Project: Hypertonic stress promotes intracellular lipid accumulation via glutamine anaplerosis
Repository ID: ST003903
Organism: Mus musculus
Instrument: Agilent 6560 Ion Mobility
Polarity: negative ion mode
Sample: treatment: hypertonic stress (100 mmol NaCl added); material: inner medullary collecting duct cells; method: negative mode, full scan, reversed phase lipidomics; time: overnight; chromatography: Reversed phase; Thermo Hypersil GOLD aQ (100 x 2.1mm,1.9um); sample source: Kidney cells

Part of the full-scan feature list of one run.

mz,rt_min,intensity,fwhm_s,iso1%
401.007,0.40,8.4e3,53,-
381.337,0.63,1.3e4,12,26
433.013,0.65,7.9e3,32,-
280.998,0.85,7.7e3,39,-
355.014,0.97,8.7e3,10,-
994.936,0.97,8.0e3,23,-
359.001,1.06,7.8e3,45,-
181.991,1.10,2.3e4,8,16
200.056,1.10,1.7e4,6,-
319.065,1.10,1.5e4,6,-
334.076,1.10,1.4e4,6,-
335.062,1.10,9.9e3,5,-
350.071,1.10,9.5e3,5,-
311.046,1.10,9.4e3,5,-
110.024,1.11,1.9e4,6,-
130.087,1.11,1.8e4,7,-
151.050,1.11,1.2e4,9,-
232.058,1.11,1.2e4,7,-
341.116,1.11,1.2e4,6,-
133.015,1.11,1.1e4,7,-
111.020,1.11,1.0e4,6,-
248.054,1.11,9.9e3,7,-
302.101,1.11,9.4e3,8,-
125.035,1.13,2.4e4,7,-
164.039,1.13,2.2e4,6,-
118.051,1.13,2.0e4,5,-
491.160,1.13,1.5e4,6,34
145.059,1.13,1.2e4,7,-
198.075,1.13,1.2e4,5,-
227.138,1.13,1.1e4,8,-
104.035,1.13,8.9e3,5,-
493.139,1.13,8.0e3,5,-
214.048,1.15,1.7e4,7,-
172.121,1.15,1.6e4,8,-
187.107,1.15,1.3e4,6,-
128.035,1.15,1.1e4,6,-
355.094,1.15,1.1e4,5,-
221.093,1.15,9.8e3,7,-
354.105,1.15,8.0e3,4,-
147.045,1.16,2.1e4,8,-
